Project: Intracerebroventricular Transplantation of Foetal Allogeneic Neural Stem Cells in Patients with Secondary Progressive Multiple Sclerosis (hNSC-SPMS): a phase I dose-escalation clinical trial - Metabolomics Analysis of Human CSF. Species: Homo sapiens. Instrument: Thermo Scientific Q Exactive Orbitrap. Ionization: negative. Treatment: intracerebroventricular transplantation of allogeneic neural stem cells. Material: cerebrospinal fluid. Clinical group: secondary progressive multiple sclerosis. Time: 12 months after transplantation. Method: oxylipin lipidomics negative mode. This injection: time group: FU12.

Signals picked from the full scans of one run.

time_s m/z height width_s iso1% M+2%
42 764.4437 3.0e5 4 - -
42 795.4213 3.0e5 4 - -
42 110.9247 2.8e5 5 - -
42 612.6491 2.7e5 5 - -
42 325.0654 2.7e5 4 - -
42 646.5285 2.5e5 5 - -
42 566.7163 2.3e5 6 - -
42 598.5567 1.9e5 4 - -
42 742.4516 1.9e5 4 - -
42 226.9764 1.8e5 4 - -
42 144.9662 1.8e5 3 - -
42 763.4465 1.8e5 4 - -
42 279.0393 1.7e5 8 - -
42 392.8407 1.7e5 6 - -
42 408.8590 1.6e5 3 - -
42 134.0348 1.3e5 4 - -
43 285.0728 2.9e5 4 - -
43 111.0074 2.9e5 10 - -
43 448.8021 2.7e5 6 - -
43 388.8464 2.7e5 6 - -
43 672.6042 2.3e5 6 - -
43 508.7575 2.2e5 6 - -
43 728.6438 1.9e5 7 - -
43 494.7348 1.8e5 5 - -
43 266.8944 1.8e5 5 - -
43 350.9007 1.8e5 4 - -
43 675.5101 1.7e5 4 - -
43 115.0387 1.7e5 7 - -
43 334.8824 1.5e5 2 - -
43 468.8150 1.5e5 3 - -
43 162.9947 1.3e5 4 - -
43 162.9769 1.3e5 3 - -
43 410.8564 1.3e5 5 - -
43 151.0251 3.1e5 8 - -
43 275.0539 2.3e5 8 - -
43 340.9165 1.8e5 3 - -
43 170.0813 1.7e5 2 - -
43 504.7635 1.6e5 2 - -
43 446.8050 1.6e5 2 - -
43 622.6779 1.6e5 2 - -
43 626.6720 1.4e5 2 - -
43 516.7891 1.2e5 2 - -
43 400.8718 1.1e5 2 - -
43 195.0504 2.8e5 11 - -
43 412.8076 2.5e5 3 - -
43 150.0662 2.3e5 5 - -
43 534.7156 1.9e5 2 - -
43 219.0449 1.7e5 7 - -
43 148.0505 1.6e5 3 - -
43 177.0105 1.6e5 2 - -
43 229.0689 1.6e5 1 - -
43 136.0504 1.5e5 3 - -
43 704.5992 1.4e5 1 - -
43 342.9134 1.3e5 1 - -
43 358.8430 1.1e5 2 - -
44 238.9314 3.1e5 2 - -
44 209.0661 2.5e5 5 - -
44 540.7510 2.2e5 3 - -
44 598.7096 2.2e5 2 - -
44 600.7070 1.9e5 2 - -
44 149.0444 1.9e5 7 - -
44 706.5959 1.7e5 2 - -
44 480.7952 1.7e5 2 - -
44 131.0336 1.5e5 5 - -
44 132.0555 1.5e5 4 - -
44 422.8361 1.5e5 2 - -
44 656.6684 1.5e5 2 - -
44 542.7484 1.4e5 2 - -
44 151.0600 1.3e5 3 - -
44 226.9654 9.9e4 2 - -
44 482.7924 2.3e5 2 - -
44 118.0497 1.7e5 8 - -
44 176.8999 1.4e5 4 - -
44 538.7538 1.4e5 2 - -
44 306.9190 1.2e5 2 - -
44 100.9322 1.2e5 4 - -
44 608.7341 1.1e5 3 - -
44 123.0551 1.1e5 4 - -
44 226.0647 9.7e4 2 - -
44 789.4676 7.8e4 4 - -
45 197.0216 1.6e5 7 - -
45 130.9430 1.0e5 3 - -
45 107.0237 6.5e4 3 - -
45 133.0395 6.5e4 2 - -
45 115.9194 1.3e5 6 - -
45 244.8093 7.7e4 5 - -
45 124.0061 6.4e4 3 - -
45 132.9222 6.3e4 5 - -
45 510.6213 6.2e4 3 - -
45 597.5575 5.6e4 2 - -
45 154.8974 1.9e5 7 - -
45 156.8944 1.2e5 3 - -
45 207.0505 8.1e4 6 - -
45 248.8034 8.1e4 4 - -
45 791.4652 8.1e4 2 - -
45 787.4713 5.5e4 2 - -
45 624.7368 5.4e4 2 - -
46 197.0310 1.9e5 5 - -
46 134.8824 8.3e4 5 - -
46 238.8916 6.9e4 5 - -
46 281.0361 6.2e4 3 - -
46 180.0658 1.4e5 6 - -
46 201.0341 9.4e4 4 - -
46 105.0180 6.7e4 4 - -
46 564.7814 6.0e4 2 - -
46 170.8323 2.7e5 3 - -
46 339.8976 2.3e5 3 - -
46 168.8353 2.1e5 3 - -
46 341.8947 2.0e5 3 - -
46 226.9961 1.7e5 4 - -
46 172.8291 1.4e5 3 - -
46 355.8925 8.2e4 5 - -
46 267.9444 7.9e4 3 - -
46 343.8917 6.0e4 2 - -
46 174.8279 5.1e4 2 - -
46 177.8591 5.0e4 4 - -
46 622.7403 4.8e4 2 - -
46 133.8858 4.7e4 4 - -
46 118.8984 4.5e4 2 - -
46 130.0861 3.7e4 2 - -
47 255.8221 2.4e5 5 - -
47 257.8192 2.3e5 5 - -
47 255.8398 2.2e5 3 - -
47 232.9881 1.7e5 4 - -
47 219.8450 1.2e5 6 - -
47 217.8655 9.7e4 6 - -
47 228.9931 7.8e4 3 - -
47 259.8162 7.8e4 5 - -
47 219.8625 7.6e4 2 - -
47 257.8369 7.6e4 4 - -
47 221.8421 7.4e4 6 - -
47 243.9310 6.7e4 5 - -
47 178.8579 6.3e4 4 - -
47 438.6567 6.2e4 4 - -
47 566.7789 6.0e4 2 - -
47 124.0140 4.8e4 3 - -
47 612.5326 4.6e4 3 - -
47 526.6496 4.1e4 1 - -
47 281.0546 3.9e4 3 - -
47 440.6542 3.6e4 3 - -
47 498.6120 3.3e4 3 - -
47 154.0611 2.8e5 12 - -
47 183.0152 2.0e5 7 - -
47 253.8428 2.0e5 4 - -
47 306.7623 8.6e4 5 - -
47 180.8588 8.4e4 4 - -
47 202.9972 7.5e4 3 - -
47 114.9328 7.0e4 4 - -
47 241.0118 6.8e4 4 - -
47 554.5737 6.6e4 3 - -
47 266.7784 5.9e4 3 - -
47 552.5768 5.5e4 2 - -
47 720.1508 3.3e4 4 - -
47 308.0988 2.3e5 5 19 -
47 260.7870 1.5e5 5 - -
47 322.7399 9.2e4 4 - -
47 304.7652 9.0e4 6 - -
47 168.8313 8.5e4 5 - -
47 212.0203 7.7e4 5 - -
47 642.6912 6.5e4 4 - -
47 146.0448 6.3e4 4 - -
47 118.9256 6.0e4 5 - -
47 436.6597 5.2e4 3 - -
47 302.7680 5.1e4 4 - -
47 378.7011 4.5e4 3 - -
47 364.7207 4.5e4 3 - -
47 582.7352 4.4e4 3 - -
47 640.6941 3.7e4 2 - -
47 422.6793 3.6e4 2 - -
47 324.7366 3.1e4 2 - -
48 262.7841 2.7e5 5 - -
48 250.9543 2.5e5 4 - -
48 148.8627 1.7e5 5 - -
48 264.7811 1.5e5 5 - -
48 135.8936 1.5e5 3 - -
48 526.7738 1.0e5 4 - -
48 157.8620 9.9e4 7 - -
48 154.8677 8.6e4 2 - -
48 274.1045 7.0e4 6 - -
48 702.6474 6.5e4 3 - -
48 453.7843 6.5e4 4 - -
48 169.8333 6.5e4 4 - -
48 259.0225 5.5e4 5 - -
48 583.6673 5.5e4 3 - -
48 496.6154 5.2e4 3 - -
48 132.8990 5.1e4 2 - -
48 159.8442 4.8e4 4 - -
48 700.6500 4.5e4 3 - -
48 649.1264 4.4e4 3 - -
48 494.6185 4.3e4 3 - -
48 108.9006 3.7e4 4 - -
48 466.6939 3.6e4 2 - -
48 198.0974 2.2e5 2 - -
48 353.8584 2.0e5 4 - -
48 196.0962 1.9e5 2 - -
48 166.8344 1.4e5 4 - -
48 468.8151 1.2e5 4 - -
48 320.7426 1.1e5 4 - -
48 200.0987 1.0e5 2 - -
48 386.8776 1.0e5 5 - -
48 586.7298 8.4e4 4 - -
48 584.7326 7.9e4 4 - -
48 644.6885 7.0e4 5 - -
48 523.7113 7.0e4 3 - -
48 524.7768 6.9e4 4 - -
48 527.7051 6.0e4 3 - -
48 465.7527 6.0e4 4 - -
48 173.8419 5.6e4 2 - -
48 234.8687 5.3e4 5 - -
48 380.6982 5.2e4 3 - -
48 318.7457 5.1e4 4 - -
48 171.8305 5.1e4 3 - -
48 293.8769 5.0e4 4 - -
48 175.8388 4.6e4 2 - -
48 585.6646 4.6e4 3 - -
48 425.0712 4.4e4 4 - -
48 646.6862 4.2e4 2 - -
48 435.0451 4.2e4 3 - -
48 368.8614 4.1e4 4 - -
48 226.8160 4.0e4 4 - -
48 390.8719 3.9e4 2 - -
48 760.6059 3.9e4 2 - -
48 224.9956 3.9e4 2 - -
48 469.7467 3.7e4 3 - -
48 366.0573 3.6e4 3 - -
48 328.8042 3.2e4 2 - -
48 344.8929 3.2e4 4 - -
48 197.5159 2.1e5 2 - -
48 117.9274 2.0e5 5 - -
48 195.5235 1.7e5 2 - -
48 176.8357 1.1e5 2 - -
48 199.5085 9.4e4 2 - -
48 388.8744 9.3e4 4 - -
48 395.8251 9.2e4 5 - -
48 525.7081 8.6e4 4 - -
48 397.8220 8.3e4 5 - -
48 252.9514 8.1e4 4 - -
48 294.8244 7.4e4 5 - -
48 467.7498 7.2e4 4 - -
48 528.7710 7.2e4 4 - -
48 340.7364 7.1e4 4 - -
48 398.6951 5.3e4 4 - -
48 204.8249 4.5e4 3 - -
48 583.1392 3.4e4 4 - -
48 477.7629 2.9e4 3 - -
49 158.8457 2.5e5 4 - -
49 167.8332 2.2e5 7 - -
49 351.8614 2.2e5 4 - -
49 466.8180 8.4e4 4 - -
49 352.8980 8.0e4 4 - -
49 455.7810 7.4e4 4 - -
49 355.8554 7.2e4 3 - -
49 207.9227 7.2e4 14 - -
49 470.8122 6.5e4 3 - -
49 290.0883 5.6e4 4 - -
49 191.9276 5.4e4 2 - -
49 412.8531 5.0e4 3 - -
49 313.8894 4.6e4 4 - -
49 238.8529 4.6e4 2 - -
49 296.8119 4.5e4 5 - -
49 346.7277 4.5e4 5 - -
49 147.9372 1.6e5 4 - -
49 315.8588 1.4e5 5 - -
49 237.9150 1.2e5 10 - -
49 181.8382 1.1e5 4 - -
49 182.9064 1.1e5 5 - -
49 337.8668 8.9e4 4 - -
49 174.8863 7.7e4 5 - -
49 319.8786 7.0e4 5 - -
49 352.7832 5.0e4 4 - -
49 224.8187 4.7e4 2 - -
49 170.8463 4.5e4 3 - -
49 212.8862 4.4e4 3 - -
49 330.8012 4.3e4 4 - -
49 236.8656 4.3e4 4 - -
49 156.9244 3.6e4 12 - -
49 168.8490 3.3e4 2 - -
49 166.8353 1.1e5 4 - -
49 171.0056 1.0e5 7 - -
49 251.8635 9.3e4 3 - -
49 359.8488 6.4e4 5 - -
49 253.8606 6.0e4 4 - -
49 373.8174 6.0e4 5 - -
49 339.8634 5.7e4 4 - -
49 165.8429 5.0e4 4 - -
49 338.7150 4.0e4 4 - -
49 140.0108 3.2e4 4 - -
49 214.8835 2.7e4 3 - -
50 177.8439 3.1e5 5 - -
50 209.8334 1.4e5 4 - -
50 277.9125 1.1e5 5 - -
50 154.9177 1.0e5 6 - -
50 159.8777 8.6e4 5 - -
50 317.8558 8.1e4 5 - -
50 292.8275 6.5e4 4 - -
50 184.9035 6.4e4 5 - -
50 375.8142 5.5e4 5 - -
50 161.8748 5.3e4 4 - -
50 282.9082 4.3e4 3 - -
50 297.9185 4.1e4 3 - -
50 156.9148 4.0e4 4 - -
50 203.8438 3.2e4 2 - -
50 243.7904 2.6e4 3 - -
50 241.0630 2.3e4 3 - -
50 161.8489 1.5e5 4 - -
50 163.8459 1.4e5 4 - -
50 275.9576 1.2e5 8 - -
50 141.8670 6.9e4 4 - -
50 361.8456 4.0e4 3 - -
50 286.8617 3.6e4 3 - -
50 143.8640 3.5e4 3 - -
50 241.7932 3.9e4 4 - -
50 288.8588 3.6e4 2 - -
50 623.9554 3.4e4 2 - -
50 218.8737 3.2e4 3 - -
50 198.8889 3.1e4 2 - -
51 129.8661 9.9e4 7 - -
51 123.8767 5.3e4 5 - -
51 220.8709 3.6e4 3 - -
51 187.8730 3.6e4 2 - -
51 228.9027 3.3e4 2 - -
51 296.8904 2.9e4 2 - -
51 585.9814 3.3e4 2 - -
51 128.8769 3.1e4 2 - -
51 164.9265 3.1e4 2 - -
51 238.9317 2.9e4 2 - -
51 357.9245 2.9e4 2 - -
51 104.9525 2.7e4 2 - -
51 170.8700 2.7e4 2 - -
51 306.9193 2.5e4 2 - -
51 325.8876 2.5e4 2 - -
52 132.9663 9.2e4 3 - -
52 159.8592 5.8e4 4 - -
52 126.8798 5.3e4 4 - -
52 215.8682 5.0e4 2 - -
52 174.9553 3.8e4 2 - -
52 221.8342 3.7e4 3 - -
52 201.8701 3.0e4 2 - -
52 189.8700 2.8e4 2 - -
52 223.8312 2.8e4 2 - -
52 341.9294 4.4e4 2 - -
52 142.9952 4.2e4 2 - -
52 187.0218 1.4e5 3 - -
52 217.9517 6.9e4 2 - -
52 105.0181 6.0e4 2 - -
53 213.8890 3.0e5 4 - -
53 382.1010 2.9e5 2 - -
53 129.0183 2.8e5 3 - -
53 181.0361 2.6e5 2 - -
53 365.1358 2.6e5 2 - -
53 215.8863 2.5e5 4 - -
53 197.0677 2.2e5 2 - -
53 173.0086 2.2e5 3 - -
53 202.0719 2.2e5 2 - -
53 185.9934 2.1e5 2 - -
53 240.0493 2.1e5 1 - -
53 119.0338 2.0e5 7 - -
53 130.0499 1.9e5 2 - -
53 218.1033 1.8e5 1 - -
53 267.0738 1.6e5 2 - -
53 243.0623 1.5e5 2 - -
53 123.9009 1.5e5 3 - -
53 187.9773 1.5e5 2 - -
53 133.0495 1.3e5 2 - -
53 448.0216 1.2e5 1 - -
53 457.9409 1.2e5 4 - -
53 466.9695 1.1e5 2 - -
53 242.0672 1.1e5 1 - -
53 313.0526 1.1e5 1 - -
53 160.0607 1.1e5 1 - -
53 279.0398 9.9e4 1 - -
53 289.9736 9.5e4 2 - -
53 187.0415 8.6e4 1 - -
53 263.0090 8.5e4 2 - -
53 205.0349 7.9e4 2 - -
53 146.0449 7.3e4 2 - -
53 435.9587 7.2e4 5 - -
53 173.9619 6.8e4 2 - -
53 260.0238 6.3e4 2 - -
53 180.9168 6.3e4 3 - -
53 238.0253 6.0e4 2 - -
53 510.8521 6.0e4 15 - -
53 363.8810 5.0e4 17 - -
53 405.0286 4.0e4 2 - -
53 116.0342 3.9e4 7 - -
53 208.9735 3.3e4 3 - -
53 187.0719 3.1e4 2 - -
53 211.0834 2.6e5 1 - -
53 413.9041 2.3e5 3 - -
53 276.0857 2.0e5 2 - -
53 551.1487 1.7e5 2 39 -
53 261.0415 1.7e5 2 - -
53 222.0302 1.6e5 2 - -
53 132.8668 1.5e5 4 - -
53 103.9190 1.5e5 42 - -
53 203.0139 1.5e5 2 - -
53 432.9849 1.4e5 2 - -
53 383.0245 1.4e5 3 - -
53 245.9833 1.4e5 1 - -
53 243.9682 1.3e5 1 - -
